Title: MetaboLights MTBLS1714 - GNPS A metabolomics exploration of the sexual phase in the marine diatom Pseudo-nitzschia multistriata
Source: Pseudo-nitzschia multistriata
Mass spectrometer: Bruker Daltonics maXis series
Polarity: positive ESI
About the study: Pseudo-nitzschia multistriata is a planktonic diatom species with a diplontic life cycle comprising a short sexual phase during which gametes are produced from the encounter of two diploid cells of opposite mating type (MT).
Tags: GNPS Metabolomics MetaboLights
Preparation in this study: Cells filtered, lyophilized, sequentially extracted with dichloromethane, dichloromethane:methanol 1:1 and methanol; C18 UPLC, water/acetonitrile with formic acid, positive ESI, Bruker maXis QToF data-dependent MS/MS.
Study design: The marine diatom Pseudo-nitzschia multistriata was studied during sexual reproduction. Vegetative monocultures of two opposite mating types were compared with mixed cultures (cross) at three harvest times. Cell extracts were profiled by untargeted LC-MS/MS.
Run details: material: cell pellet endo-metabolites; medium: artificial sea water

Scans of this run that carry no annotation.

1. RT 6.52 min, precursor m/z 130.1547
strong (>30%): 74.0964
medium (5-30%): 75.0998 86.0964

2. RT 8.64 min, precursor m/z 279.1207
strong (>30%): 279.1202
medium (5-30%): 191.1043 219.0993 233.1151

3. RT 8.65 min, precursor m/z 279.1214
strong (>30%): 279.1215
medium (5-30%): 191.1046 233.1156
weak (<5%): 219.0999

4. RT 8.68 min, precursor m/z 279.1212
strong (>30%): 279.1211
medium (5-30%): 191.1046
weak (<5%): 233.1152

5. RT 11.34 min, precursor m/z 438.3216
strong (>30%): 338.2331 438.3217
medium (5-30%): 109.1011 298.2013 339.2362

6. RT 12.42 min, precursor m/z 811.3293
strong (>30%): 409.1638 425.1385
medium (5-30%): 410.1679 426.1408 427.2321
weak (<5%): 411.1706 427.1383

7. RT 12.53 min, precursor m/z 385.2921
strong (>30%): 119.0491 385.2924
medium (5-30%): 91.0545 105.0699 120.0532

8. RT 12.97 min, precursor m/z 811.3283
strong (>30%): 409.1619 425.1362
medium (5-30%): 410.1651 425.1548 426.1395 426.1590
weak (<5%): 123.0411 137.0573 411.1682 425.2135 427.1360 427.1624 427.2300

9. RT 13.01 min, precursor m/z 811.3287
strong (>30%): 409.1623 425.1364
medium (5-30%): 410.1651 426.1393 427.1375
weak (<5%): 411.1682 427.2286

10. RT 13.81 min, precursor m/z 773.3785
strong (>30%): 175.0159 331.1309 387.1937
medium (5-30%): 71.0491 83.0494 176.0192 332.1343 388.1969
weak (<5%): 77.0388 101.0602 119.0496 129.0701 147.1170 227.0471 231.0783 275.0682 333.1365 389.1987

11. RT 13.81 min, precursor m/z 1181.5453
strong (>30%): 409.1754
medium (5-30%): 410.1789 795.3611 796.3644
weak (<5%): 411.1812 599.2602 599.7613 792.8532 797.3672

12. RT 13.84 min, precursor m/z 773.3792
strong (>30%): 175.0159 331.1314 387.1940
medium (5-30%): 71.0491 83.0493 176.0194 332.1346 388.1975
weak (<5%): 77.0385 101.0602 119.0499 147.1173 181.0260 227.0479 231.0786 267.1239 275.0685 333.1360 385.2195 389.2000 409.1772
